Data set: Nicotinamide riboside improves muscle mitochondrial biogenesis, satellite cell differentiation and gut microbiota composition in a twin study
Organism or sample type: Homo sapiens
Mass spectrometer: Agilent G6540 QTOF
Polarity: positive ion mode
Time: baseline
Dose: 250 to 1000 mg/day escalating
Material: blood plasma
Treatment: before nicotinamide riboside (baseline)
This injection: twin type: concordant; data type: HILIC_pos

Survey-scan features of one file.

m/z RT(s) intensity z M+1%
560.468 25 1.3e4 - -
1194.816 25 6.8e3 1 84
515.413 26 1.4e6 1 32
532.440 26 1.3e6 1 32
663.454 26 1.2e6 1 44
537.395 26 6.9e4 1 33
604.460 26 5.7e4 1 42
553.369 26 3.2e4 1 35
329.215 26 2.1e4 1 19
707.490 26 1.7e4 1 70
621.311 26 1.5e4 - -
499.435 26 1.4e4 - -
607.390 26 1.2e4 - -
647.459 26 7.8e3 1 47
680.480 26 6.9e3 - -
721.507 26 6.3e3 1 55
750.405 26 4.7e3 - -
801.552 26 4.3e3 - -
587.435 26 3.9e3 1 32
347.226 26 3.9e3 - -
143.016 26 2.8e3 - -
431.179 26 5.8e4 1 32
531.408 26 5.3e4 - -
430.379 26 2.4e4 1 36
637.306 26 1.9e4 - -
429.373 26 1.8e4 - -
654.333 26 1.7e4 1 40
473.318 26 1.3e4 - -
566.411 26 7.8e3 1 60
549.410 26 5.8e3 - -
565.406 26 5.2e3 - -
550.415 26 4.8e3 - -
530.311 26 4.4e3 - -
571.449 26 4.0e3 - -
338.342 27 4.9e5 1 23
226.180 27 3.4e4 - -
228.196 27 3.1e4 1 13
551.425 27 3.0e4 1 44
714.370 27 1.7e4 1 41
742.400 27 1.5e4 1 39
369.351 27 1.5e4 1 29
244.191 27 1.1e4 1 16
728.386 27 6.7e3 - -
366.373 27 5.5e3 - -
694.331 27 5.4e3 1 39
208.170 27 4.8e3 - -
896.298 27 3.8e3 - -
399.250 27 3.6e3 - -
630.328 27 2.9e3 - -
756.411 27 2.4e3 - -
568.297 27 2.8e6 1 27
585.272 27 5.4e5 1 36
640.319 27 1.5e5 1 29
816.424 27 7.9e4 1 37
392.192 27 7.0e4 1 17
577.483 27 6.1e4 1 34
584.264 27 5.9e4 - -
622.308 27 4.6e4 1 33
575.467 27 4.5e4 1 35
281.248 27 4.0e4 1 18
299.139 27 3.6e4 1 19
595.493 27 2.7e4 1 40
299.258 27 2.2e4 1 22
279.232 27 2.1e4 1 21
177.055 27 2.1e4 - -
595.307 27 1.8e4 - -
579.497 27 1.8e4 1 32
336.325 27 1.7e4 1 24
223.096 27 1.7e4 1 15
436.219 27 1.5e4 - -
593.478 27 1.4e4 1 39
573.452 27 1.4e4 - -
589.226 27 1.1e4 - -
557.456 27 1.1e4 1 43
297.243 27 1.0e4 - -
312.159 27 9.9e3 - -
464.213 27 9.7e3 - -
524.272 27 9.1e3 1 28
591.462 27 7.9e3 - -
386.217 27 7.7e3 - -
149.023 27 7.6e3 - -
619.495 27 7.6e3 - -
450.234 27 6.9e3 - -
617.476 27 6.8e3 1 44
352.321 27 6.3e3 - -
888.446 27 5.8e3 - -
551.271 27 5.5e3 1 41
475.299 27 5.4e3 - -
430.244 27 4.9e3 - -
572.317 27 4.9e3 - -
99.044 27 4.9e3 - -
712.340 27 4.9e3 - -
641.547 27 4.6e3 - -
583.255 27 4.5e3 - -
401.267 27 4.4e3 - -
315.253 27 4.0e3 - -
277.216 27 3.7e3 - -
633.454 27 3.5e3 1 47
342.192 27 3.3e3 - -
592.474 27 3.3e3 - -
334.310 27 3.2e3 - -
870.433 27 3.1e3 - -
347.172 27 3.1e3 - -
562.490 27 3.1e3 - -
541.293 27 3.0e3 - -
549.448 27 2.7e3 - -
589.448 27 2.6e3 - -
363.311 27 2.2e3 - -
198.186 28 9.8e4 1 14
320.171 28 8.8e4 1 17
286.144 28 6.6e4 1 18
521.420 28 1.0e4 1 35
468.390 28 9.4e3 - -
295.227 28 9.4e3 1 24
424.364 28 7.9e3 1 30
380.337 28 6.8e3 1 25
326.305 28 6.7e3 - -
249.206 28 6.6e3 - -
158.154 28 6.0e3 - -
459.250 28 5.6e3 - -
519.406 28 5.5e3 - -
469.390 28 5.4e3 - -
615.518 28 5.3e3 - -
496.275 28 5.2e3 - -
639.531 28 5.0e3 - -
708.415 28 4.6e3 - -
192.175 28 4.1e3 - -
613.505 28 3.8e3 - -
313.237 28 3.7e3 - -
316.121 28 3.3e3 - -
637.511 28 3.0e3 - -
523.434 28 2.8e3 - -
837.466 28 2.6e3 - -
699.360 28 2.3e3 1 70
415.212 29 3.3e4 1 26
432.238 29 2.1e4 - -
183.078 29 1.2e4 - -
324.202 29 9.2e3 1 23
233.176 29 9.0e3 - -
512.416 29 6.8e3 1 36
556.442 29 5.1e3 - -
716.403 29 4.8e3 - -
628.354 29 4.2e3 - -
315.196 29 3.6e3 - -
540.301 29 3.4e3 - -
150.128 29 2.7e3 - -
600.468 29 2.5e3 1 54
207.160 29 2.3e5 1 10
387.194 29 1.1e5 1 20
224.186 29 3.9e4 1 15
131.107 29 3.0e4 - -
431.231 29 1.9e4 - -
73.065 29 1.9e4 - -
200.165 29 1.4e4 - -
636.359 29 1.1e4 - -
431.315 29 1.0e4 1 32
109.101 29 7.9e3 - -
764.408 29 5.5e3 - -
804.457 29 4.2e3 - -
117.092 29 3.6e3 - -
448.219 29 3.0e3 - -
752.374 29 2.5e3 1 43
59.049 29 2.2e3 - -
182.058 30 2.2e4 - -
165.031 30 1.2e4 - -
338.181 30 1.1e4 1 16
406.208 30 5.3e3 - -
470.259 30 4.0e3 - -
512.270 30 3.5e3 1 42
578.282 30 2.8e3 - -
221.081 30 2.5e3 - -
514.286 31 8.7e4 1 24
249.134 31 3.6e4 1 12
655.317 31 1.3e4 1 35
436.254 31 1.2e4 1 23
564.301 31 7.2e3 1 31
762.413 31 6.9e3 - -
136.112 31 6.2e3 - -
419.228 31 4.6e3 - -
322.186 31 4.0e3 - -
266.160 31 3.7e4 1 15
536.271 31 3.8e3 - -
452.213 32 5.6e3 - -
666.334 32 3.1e3 - -
111.117 32 2.8e3 - -
796.397 32 2.2e3 1 61
357.279 32 7.2e3 - -
396.223 32 5.2e3 - -
240.145 32 5.2e3 - -
195.088 33 6.3e4 1 11
363.217 33 1.9e4 - -
193.144 33 7.0e3 - -
211.144 33 6.1e3 - -
426.098 33 5.9e3 1 31
198.053 34 3.8e4 - -
181.026 34 2.2e4 - -
225.064 34 6.4e3 - -
370.208 34 5.8e3 - -
197.129 34 4.4e3 - -
490.353 34 3.3e3 - -
595.349 34 6.6e3 - -
271.206 35 3.4e4 1 19
288.233 35 2.1e4 - -
597.363 35 5.1e3 - -
114.091 35 2.3e6 1 6
227.176 35 2.4e5 - -
290.248 35 2.3e4 - -
273.221 35 1.8e4 - -
255.211 35 1.2e4 - -
79.054 35 5.1e3 - -
96.081 35 4.7e3 - -
69.070 35 3.9e3 - -
776.539 35 3.1e3 1 46
583.255 36 7.9e3 - -
220.146 36 6.1e3 - -
210.222 36 4.9e3 - -
333.145 37 5.3e3 1 26
325.172 37 5.3e5 1 20
284.171 37 1.2e4 - -
267.144 37 1.0e4 - -
341.166 37 9.5e3 - -
132.102 37 3.0e3 - -
262.103 37 2.9e3 - -
134.060 38 1.9e4 - -
460.276 38 1.8e4 1 18
584.263 38 1.6e4 - -
585.270 38 1.2e4 1 35
665.246 38 7.9e3 1 42
144.102 38 6.5e3 - -
184.206 38 3.1e3 - -
902.696 38 2.7e3 1 38
900.682 38 2.6e3 1 46
100.076 39 4.0e4 - -
181.073 39 1.2e4 1 9
874.667 39 9.1e3 - -
876.682 39 7.1e3 1 60
872.651 39 6.5e3 1 62
538.484 39 4.3e3 - -
878.697 39 3.9e3 1 52
169.098 39 2.2e3 - -
818.607 40 2.3e5 1 51
790.576 40 1.2e5 1 48
816.591 40 4.6e4 1 52
854.569 40 2.7e4 1 54
856.582 40 1.8e4 1 46
848.651 40 1.7e4 1 56
846.636 40 1.6e4 1 50
850.666 40 1.3e4 1 44
860.615 40 1.1e4 1 53
858.598 40 1.0e4 1 45
862.630 40 8.6e3 1 47
844.621 40 8.2e3 1 60
228.233 40 8.0e3 - -
834.603 40 6.9e5 1 51
794.607 40 5.9e5 1 50
766.576 40 3.4e5 1 46
832.587 40 3.3e5 1 51
792.591 40 2.8e5 1 47
768.591 40 2.7e5 1 42
830.571 40 5.7e4 1 49
130.159 40 4.6e4 - -
311.156 40 3.9e4 1 22
765.563 40 1.8e4 - -
828.553 40 5.5e3 1 48
806.572 41 3.0e6 1 49
808.586 41 1.4e6 1 40
810.602 41 1.1e6 1 46
1590.150 41 1.3e5 1 69
742.576 41 7.2e4 1 44
804.556 41 6.2e4 1 48
1575.159 41 1.5e4 1 143
1550.152 41 1.5e4 1 80
740.560 41 3.1e3 1 46
782.572 42 2.6e6 1 47
784.586 42 1.9e6 1 44
786.602 42 1.4e6 1 42
780.557 42 4.8e5 1 48
1564.137 42 1.2e5 1 92
426.359 42 2.7e4 1 29
1526.143 42 8.8e3 1 78
779.544 42 8.2e3 - -
125.000 42 5.5e3 - -
1524.138 42 4.7e3 1 79
716.560 42 3.2e3 1 45
758.572 42 6.5e6 1 46
1516.137 42 3.5e5 1 91
756.556 42 3.0e5 1 43
1540.136 42 1.4e5 1 92
1514.119 42 3.2e4 1 92
1538.119 42 3.1e4 1 91
184.074 42 3.0e4 1 7
775.602 42 7.5e3 - -
718.571 42 6.2e3 - -
1556.159 42 4.1e3 - -
1500.131 42 3.1e3 1 106
425.347 42 2.4e3 - -
732.556 43 2.3e5 1 42
730.540 43 9.1e4 1 42
185.129 43 5.6e4 1 10
195.123 43 3.4e4 1 8
706.539 43 3.0e4 1 37
1490.117 43 2.4e4 1 80
400.343 43 1.7e4 1 28
398.327 43 1.4e4 1 24
704.523 43 1.2e4 1 43
1488.101 43 9.1e3 1 92
720.556 43 6.1e3 1 46
212.149 43 5.4e3 - -
396.312 43 4.8e3 - -
1512.110 43 4.5e3 1 88
1464.101 43 4.1e3 - -
126.091 43 3.6e3 - -
227.176 43 2.9e3 - -
370.296 43 1.2e5 1 21
750.543 43 2.8e4 1 39
748.530 43 2.2e4 - -
372.310 43 2.1e4 1 23
358.295 43 1.3e4 - -
752.555 43 1.0e4 1 38
122.096 43 8.5e3 - -
392.280 43 8.1e3 1 31
151.096 43 7.8e3 - -
1508.104 43 6.4e3 1 77
1342.832 43 5.6e3 1 83
394.296 43 5.1e3 1 27
316.212 43 4.4e3 - -
796.529 43 3.6e3 - -
679.510 43 3.6e3 1 29
570.310 44 8.7e4 1 34
368.280 44 5.3e4 1 19
585.270 44 2.7e4 1 34
724.527 44 2.4e4 1 46
184.170 44 2.1e4 - -
722.512 44 6.7e3 1 40
174.149 44 5.9e3 - -
1482.088 44 3.0e3 1 89
356.280 45 2.1e4 1 20
114.091 45 1.2e4 - -
800.586 45 3.0e3 1 42
142.159 45 2.9e3 - -
728.554 45 2.5e3 1 61
599.389 45 2.2e3 - -
344.280 45 8.1e4 1 22
764.524 45 2.1e4 1 45
366.264 45 1.1e4 1 23
136.112 45 4.4e3 - -
342.265 46 1.2e5 1 21
774.572 46 1.9e4 1 46
740.524 46 8.2e3 1 44
138.128 46 6.2e3 - -
700.528 46 5.4e3 1 49
468.390 46 2.3e3 - -
330.263 46 8.8e3 1 21
341.258 47 3.0e3 - -
125.107 47 2.4e3 - -
716.526 48 3.5e3 1 45
663.454 48 3.2e3 1 51
328.249 49 4.2e4 1 21
316.249 49 2.9e5 1 18
153.066 49 1.2e5 1 7
350.326 49 2.3e3 - -
140.144 50 1.5e4 1 13
146.081 50 6.3e3 - -
386.290 50 3.5e3 1 31
86.060 50 2.8e3 - -
136.039 51 9.9e3 - -
338.233 51 4.6e3 1 21
314.233 51 1.2e5 1 19
174.149 51 5.7e4 1 10
284.171 51 2.2e4 - -
267.144 51 1.1e4 1 13
183.113 51 5.7e3 - -
482.405 51 4.0e3 - -
160.097 51 2.8e3 - -
438.379 52 4.8e3 - -
190.144 52 4.0e3 - -
103.955 52 3.2e3 - -
223.117 52 2.3e3 - -
144.982 53 9.0e3 1 6
166.086 53 2.4e3 - -
442.352 53 4.0e3 1 32
124.112 53 4.0e3 - -
601.266 53 3.4e3 1 37
158.154 53 3.4e3 1 15
184.170 54 8.2e4 1 12
312.217 54 1.9e4 1 19
284.295 54 3.3e3 - -
805.621 54 3.4e3 - -
811.670 55 5.0e4 1 48
809.653 55 1.3e4 1 51
156.139 55 5.6e3 - -
300.212 55 5.4e3 - -
146.980 55 4.2e3 - -
448.307 55 2.3e3 - -
785.653 56 2.0e4 1 54
453.344 56 8.4e3 1 23
799.667 56 3.6e3 1 50
228.196 56 3.4e3 - -
184.064 56 3.2e3 - -
807.634 56 3.2e3 - -
